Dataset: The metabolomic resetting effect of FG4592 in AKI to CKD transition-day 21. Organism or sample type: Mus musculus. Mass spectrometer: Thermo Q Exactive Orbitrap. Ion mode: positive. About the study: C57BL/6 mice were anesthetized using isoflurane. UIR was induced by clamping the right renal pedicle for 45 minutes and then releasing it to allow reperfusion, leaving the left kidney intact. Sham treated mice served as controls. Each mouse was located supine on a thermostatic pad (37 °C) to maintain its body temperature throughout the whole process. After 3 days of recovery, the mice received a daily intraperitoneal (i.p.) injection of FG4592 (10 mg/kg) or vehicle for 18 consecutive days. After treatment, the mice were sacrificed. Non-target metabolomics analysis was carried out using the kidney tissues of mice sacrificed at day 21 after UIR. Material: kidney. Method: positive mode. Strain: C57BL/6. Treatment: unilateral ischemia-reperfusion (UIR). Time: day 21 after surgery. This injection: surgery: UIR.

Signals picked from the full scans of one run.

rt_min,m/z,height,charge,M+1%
8.58,181.1,2.0e5,-,-
8.60,144.1,8.8e5,-,-
8.60,224.1,6.1e5,-,-
8.60,194.1,6.0e5,1,14
8.60,146.1,4.6e5,-,-
8.60,212.2,2.3e5,-,-
8.63,260.1,3.2e5,-,-
8.63,237.2,2.5e5,-,-
8.63,191.1,2.4e5,-,-
8.65,316.2,3.9e6,1,15
8.68,204.1,3.3e6,1,8
8.68,158.1,9.4e5,-,-
8.68,187.1,2.9e5,-,-
8.68,141.1,2.1e5,-,-
8.71,123.1,1.3e6,-,-
8.71,128.1,9.8e5,-,-
8.71,110.5,2.7e5,-,-
8.71,260.2,2.6e5,-,-
8.73,186.1,9.0e5,-,-
8.73,102.1,8.5e5,-,-
8.73,120.1,6.3e5,-,-
8.73,107.1,5.1e5,-,-
8.73,226.1,4.9e5,-,-
8.73,111.1,4.2e5,-,-
8.73,211.1,3.9e5,-,-
8.73,138.1,3.7e5,-,-
8.73,129.1,3.6e5,-,-
8.73,171.1,3.3e5,-,-
8.73,131.1,3.2e5,-,-
8.73,99.5,2.1e5,-,-
8.76,244.1,1.4e6,1,15
8.76,132.1,4.1e5,-,-
8.76,138.0,3.5e5,-,-
8.76,214.0,3.2e5,-,-
8.76,769.1,3.0e5,-,-
8.76,266.1,2.8e5,-,-
8.76,651.0,2.4e5,-,-
8.76,705.1,2.1e5,-,-
8.76,155.1,2.1e5,-,-
8.76,99.1,2.1e5,-,-
8.78,233.1,2.7e6,1,15
8.78,199.1,1.8e6,1,9
8.78,113.0,1.7e6,-,-
8.78,151.1,5.2e5,-,-
8.78,146.1,2.8e5,-,-
8.78,169.1,2.6e5,-,-
8.78,217.2,2.6e5,-,-
8.78,155.1,2.5e5,-,-
8.78,154.1,2.5e5,-,-
8.78,222.1,2.1e5,-,-
8.81,172.1,1.2e6,1,10
8.81,237.2,3.2e5,-,-
8.81,157.0,3.1e5,-,-
8.81,696.4,2.7e5,-,-
8.81,91.1,2.6e5,-,-
8.81,769.2,2.0e5,-,-
8.83,171.1,2.0e6,-,-
8.83,166.1,1.3e6,-,-
8.83,114.1,4.7e5,-,-
8.83,705.2,2.3e5,-,-
8.86,116.1,2.4e6,1,8
8.86,113.0,1.5e6,-,-
8.86,104.1,1.1e6,1,7
8.86,127.0,1.0e6,-,-
8.86,144.1,1.0e6,-,-
8.86,114.1,8.0e5,-,-
8.86,172.1,8.0e5,1,15
8.86,143.1,6.6e5,-,-
8.86,101.1,5.2e5,-,-
8.86,114.1,4.7e5,-,-
8.86,120.1,3.5e5,-,-
8.86,160.1,2.9e5,-,-
8.86,185.1,2.4e5,-,-
8.88,151.1,5.3e5,-,-
8.88,186.1,4.8e5,-,-
8.88,174.1,4.5e5,-,-
8.88,112.0,3.5e5,-,-
8.88,119.1,2.7e5,-,-
8.91,123.1,1.2e6,-,-
8.91,187.1,3.2e5,-,-
8.91,746.3,3.1e5,-,-
8.91,157.0,3.1e5,-,-
8.91,206.1,2.7e5,-,-
8.91,705.3,2.1e5,-,-
8.94,130.1,5.9e5,-,-
8.94,194.1,5.2e5,-,-
8.94,138.1,4.1e5,-,-
8.94,141.1,2.4e5,-,-
8.94,172.1,2.1e5,-,-
8.94,754.9,2.0e5,-,-
8.94,651.1,2.0e5,-,-
8.96,204.1,1.8e6,-,-
8.96,224.1,6.8e5,1,15
8.96,146.1,3.8e5,-,-
8.96,214.0,3.3e5,-,-
8.96,705.2,2.5e5,-,-
8.96,125.1,2.0e5,-,-
8.99,182.2,2.2e6,1,14
8.99,166.1,1.2e6,1,9
8.99,127.0,1.0e6,-,-
8.99,111.1,4.3e5,-,-
8.99,90.5,2.9e5,-,-
8.99,110.5,2.8e5,-,-
8.99,208.1,2.4e5,-,-
8.99,186.2,2.1e5,-,-
8.99,153.1,2.0e5,-,-
9.01,430.2,3.6e6,-,-
9.01,169.1,2.1e5,-,-
9.01,99.5,2.0e5,-,-
9.01,746.4,2.0e5,-,-
9.04,130.2,1.6e6,-,-
9.04,230.1,1.1e6,-,-
9.04,136.1,8.3e5,-,-
9.04,239.1,2.9e5,-,-
9.04,252.1,2.3e5,-,-
9.06,174.1,9.8e5,-,-
9.06,206.1,2.8e5,-,-
9.06,755.1,2.6e5,-,-
9.06,187.1,2.6e5,-,-
9.06,377.1,2.2e5,-,-
9.09,113.0,1.6e6,-,-
9.09,114.1,8.9e5,-,-
9.09,220.1,4.2e5,-,-
9.09,129.1,3.4e5,-,-
9.09,140.1,2.6e5,-,-
9.09,110.5,2.5e5,-,-
9.12,238.1,2.4e6,-,-
9.12,120.1,1.1e6,-,-
9.12,301.1,1.0e6,-,-
9.12,139.0,5.0e5,-,-
9.12,151.1,4.5e5,-,-
9.12,192.1,4.4e5,-,-
9.12,127.1,4.0e5,-,-
9.12,111.1,3.8e5,-,-
9.12,90.5,3.3e5,-,-
9.12,245.1,3.2e5,-,-
9.12,119.1,2.7e5,-,-
9.12,769.3,2.5e5,-,-
9.12,99.1,2.2e5,-,-
9.14,127.1,6.5e5,-,-
9.14,237.2,3.0e5,-,-
9.14,141.1,2.9e5,-,-
9.17,171.1,4.2e5,-,-
9.17,140.1,2.8e5,-,-
9.17,133.1,2.2e5,-,-
9.19,151.1,5.4e5,-,-
9.19,129.1,3.5e5,-,-
9.19,155.1,2.7e5,-,-
9.22,200.1,3.4e6,1,11
9.22,205.1,2.0e6,-,-
9.22,113.0,1.8e6,-,-
9.22,114.1,1.0e6,1,10
9.22,219.2,5.2e5,-,-
9.22,223.1,4.0e5,-,-
9.22,222.1,3.5e5,-,-
9.22,133.1,2.3e5,-,-
9.24,111.1,5.0e5,-,-
9.24,146.1,3.2e5,1,19
9.24,129.1,2.6e5,-,-
9.24,211.1,2.0e5,-,-
9.27,113.0,1.5e6,-,-
9.27,123.1,1.2e6,-,-
9.27,119.1,2.6e5,-,-
9.30,144.1,9.1e5,-,-
9.30,132.1,4.5e5,-,-
9.30,152.1,2.3e5,-,-
9.30,137.1,2.0e5,-,-
9.32,205.1,2.0e6,1,14
9.32,145.1,7.1e5,-,-
9.32,178.0,6.8e5,-,-
9.32,101.1,5.1e5,-,-
9.32,281.2,3.2e5,-,-
9.34,123.1,1.4e6,-,-
9.34,136.1,9.3e5,-,-
9.34,132.1,3.9e5,-,-
9.34,179.1,3.7e5,-,-
9.34,321.1,2.4e5,-,-
9.37,391.3,7.8e5,-,-
9.37,224.1,7.5e5,-,-
9.37,107.1,5.0e5,-,-
9.37,131.1,4.5e5,-,-
9.37,146.1,4.3e5,-,-
9.37,110.5,3.5e5,-,-
9.37,128.1,3.4e5,-,-
9.37,187.1,3.2e5,-,-
9.37,169.1,2.5e5,-,-
9.37,117.1,2.1e5,-,-
9.39,113.0,1.8e6,-,-
9.39,109.1,9.6e5,-,-
9.39,194.1,6.8e5,-,-
9.39,208.1,6.1e5,1,18
9.39,219.2,6.0e5,-,-
9.39,127.1,3.9e5,-,-
9.42,188.1,2.9e5,-,-
9.42,208.1,2.9e5,-,-
9.42,170.1,2.5e5,-,-
9.42,172.2,2.5e5,-,-
9.45,101.1,1.8e6,-,-
9.45,141.1,3.0e5,-,-
9.47,165.1,1.6e6,-,-
9.47,151.1,5.3e5,-,-
9.47,101.1,5.1e5,-,-
9.47,129.1,2.7e5,-,-
9.47,125.1,2.4e5,-,-
9.47,133.1,2.3e5,-,-
9.47,226.1,2.2e5,-,-
9.50,239.1,2.2e6,-,-
9.50,217.1,1.5e6,-,-
9.50,165.1,1.1e6,-,-
9.50,170.1,4.1e5,-,-
9.50,245.1,3.5e5,-,-
9.50,140.0,3.2e5,-,-
9.50,150.1,2.5e5,-,-
9.52,171.1,2.1e6,1,9
9.52,113.0,1.6e6,-,-
9.52,114.1,1.3e6,-,-
9.52,238.1,7.5e5,1,17
9.52,120.1,7.2e5,-,-
9.52,139.0,6.5e5,-,-
9.52,110.5,2.5e5,-,-
9.55,280.2,3.1e6,-,-
9.55,144.1,9.4e5,-,-
9.55,104.1,9.3e5,-,-
9.57,132.1,3.5e6,1,7
9.57,205.1,2.0e6,-,-
9.57,127.0,1.0e6,-,-
9.57,301.1,9.7e5,-,-
9.57,224.1,7.0e5,-,-
9.57,107.1,5.5e5,-,-
9.57,186.1,4.7e5,-,-
9.57,90.5,4.0e5,-,-
9.60,101.1,1.8e6,-,-
9.60,113.0,1.6e6,-,-
9.60,218.2,1.5e6,-,-
9.60,167.0,5.3e5,-,-
9.60,187.1,3.1e5,-,-
9.60,99.5,2.1e5,-,-
9.60,117.1,2.1e5,-,-
9.62,126.1,7.2e5,-,-
9.62,194.1,5.9e5,-,-
9.62,185.1,2.4e5,-,-
9.62,636.4,2.1e5,-,-
9.62,135.0,2.0e5,-,-
9.65,131.1,4.0e6,-,-
9.65,123.1,1.2e6,-,-
9.65,102.1,8.6e5,-,-
9.65,220.2,6.5e5,1,15
9.65,174.1,5.7e5,-,-
9.65,158.1,4.8e5,-,-
9.65,169.1,2.3e5,-,-
9.67,206.1,3.8e6,1,10
9.67,128.1,9.1e5,-,-
9.67,193.0,5.4e5,-,-
9.67,101.1,5.4e5,-,-
9.67,141.1,3.9e5,-,-
9.67,110.5,2.9e5,-,-
9.67,103.1,2.9e5,-,-
9.67,175.2,2.7e5,-,-
9.70,107.1,5.4e5,-,-
9.70,171.1,4.4e5,-,-
9.70,221.1,2.8e5,-,-
9.70,125.1,2.3e5,-,-
9.72,132.1,3.1e6,-,-
9.72,114.1,1.5e6,-,-
9.72,166.1,1.3e6,-,-
9.72,301.1,8.5e5,-,-
9.72,120.1,7.5e5,-,-
9.72,197.1,3.3e5,-,-
9.72,237.2,2.9e5,-,-
9.72,152.1,2.5e5,-,-
9.75,113.0,1.7e6,-,-
9.75,139.0,5.1e5,-,-
9.75,680.4,3.0e5,-,-
9.75,172.1,2.1e5,-,-
9.75,137.1,2.0e5,-,-
9.77,102.1,2.0e6,1,6
9.77,141.1,2.8e5,-,-
9.77,120.1,2.4e5,-,-
9.80,194.1,5.4e5,-,-
9.80,219.2,4.9e5,-,-
9.80,163.1,3.8e5,-,-
9.80,130.1,2.4e5,-,-
9.82,116.1,1.9e6,-,-
9.82,101.1,1.9e6,-,-
9.82,284.2,1.2e6,-,-
9.82,238.1,6.7e5,-,-
9.82,101.1,5.9e5,-,-
9.82,232.2,3.7e5,-,-
9.82,179.1,3.2e5,-,-
9.82,354.2,2.5e5,-,-
9.85,151.1,6.0e5,1,13
9.85,199.2,5.2e5,-,-
9.85,112.0,5.1e5,-,-
9.85,179.1,4.9e5,1,22
9.85,129.1,3.6e5,-,-
9.85,169.1,2.3e5,-,-
9.85,168.1,2.1e5,-,-
9.87,123.1,1.3e6,-,-
9.87,146.1,5.4e5,-,-
9.90,171.1,2.0e6,-,-
9.90,101.1,1.8e6,-,-
9.90,111.1,4.3e5,-,-
9.90,724.5,4.1e5,-,-
9.90,138.1,3.4e5,-,-
9.93,128.1,9.2e5,-,-
9.93,199.2,5.3e5,-,-
9.93,154.0,5.3e5,-,-
9.93,384.8,3.8e5,-,-
9.93,110.5,3.3e5,-,-
9.93,393.8,2.5e5,-,-
9.93,385.3,2.0e5,-,-
9.95,144.1,6.1e5,-,-
9.95,101.1,5.7e5,-,-
9.95,393.3,5.4e5,-,-
9.95,194.1,5.0e5,1,24
9.95,237.2,2.7e5,-,-
9.95,395.7,2.6e5,-,-
9.98,307.3,1.7e6,-,-
9.98,328.2,6.4e5,-,-
9.98,157.0,4.2e5,-,-
9.98,141.1,3.7e5,-,-
9.98,187.1,2.9e5,-,-
9.98,154.0,2.4e5,-,-
10.00,144.1,9.1e5,-,-
10.00,224.1,6.7e5,-,-
10.00,406.8,4.1e5,-,-
10.00,768.5,3.2e5,1,43
10.00,125.1,2.0e5,-,-
10.03,171.1,2.1e6,-,-
10.03,200.0,1.1e6,1,6
10.03,130.1,6.1e5,-,-
10.03,199.2,4.6e5,-,-
10.03,112.0,4.5e5,-,-
10.03,141.1,3.8e5,-,-
10.05,415.3,8.0e5,1,17
10.05,139.0,6.2e5,-,-
10.05,415.8,4.4e5,-,-
10.05,218.2,2.5e5,-,-
10.05,417.8,2.5e5,-,-
10.08,116.1,1.9e6,-,-
10.08,331.2,1.2e6,-,-
10.08,398.3,4.7e5,-,-
10.08,156.0,4.0e5,-,-
10.08,812.5,3.3e5,1,39
10.08,129.1,3.2e5,-,-
10.08,169.1,2.1e5,-,-
10.11,300.3,1.3e6,-,-
10.11,198.1,3.7e5,-,-
10.11,110.5,3.3e5,-,-
10.11,128.1,3.1e5,-,-
10.11,214.2,2.3e5,-,-
10.11,137.1,2.0e5,-,-
10.13,437.3,1.1e6,-,-
10.13,200.5,7.2e5,-,-
10.13,151.1,5.4e5,-,-
10.13,300.8,4.5e5,-,-
10.13,244.2,3.8e5,-,-
10.13,198.2,3.6e5,-,-
10.13,599.5,2.3e5,1,55
10.13,188.1,2.2e5,-,-
10.16,114.1,1.6e6,1,9
10.16,136.1,1.0e6,-,-
10.16,127.1,7.0e5,-,-
10.16,194.1,6.4e5,1,20
10.16,224.1,6.3e5,1,14
10.16,439.8,6.3e5,-,-
10.16,111.1,5.8e5,-,-
10.16,199.2,5.8e5,-,-
10.16,437.8,5.3e5,-,-
10.16,428.8,4.1e5,-,-
10.16,128.1,3.9e5,-,-
10.16,420.3,3.8e5,-,-
10.16,440.3,2.4e5,-,-
10.16,856.6,2.1e5,-,-
10.16,429.3,2.1e5,-,-
10.18,137.0,2.5e6,-,-
10.18,190.0,2.3e6,1,4
10.18,116.1,2.1e6,-,-
10.18,123.1,1.3e6,-,-
10.18,129.1,6.0e5,-,-
10.18,167.0,5.7e5,-,-
10.18,114.1,5.3e5,-,-
10.18,112.0,4.8e5,-,-
10.18,132.1,4.5e5,-,-
10.18,185.1,2.4e5,-,-
10.21,113.0,1.8e6,-,-
10.21,139.0,7.1e5,-,-
10.21,186.2,3.9e5,-,-
10.21,187.1,3.0e5,-,-
10.21,119.1,2.8e5,-,-
10.21,133.1,2.4e5,-,-
10.21,164.1,2.3e5,-,-
10.21,169.1,2.0e5,-,-
10.23,155.0,3.6e6,1,6
10.23,459.3,1.1e6,1,20
10.23,459.8,6.3e5,-,-
10.23,224.1,5.6e5,1,16
10.23,461.8,5.4e5,-,-
10.23,151.1,5.3e5,-,-
10.23,186.2,4.0e5,-,-
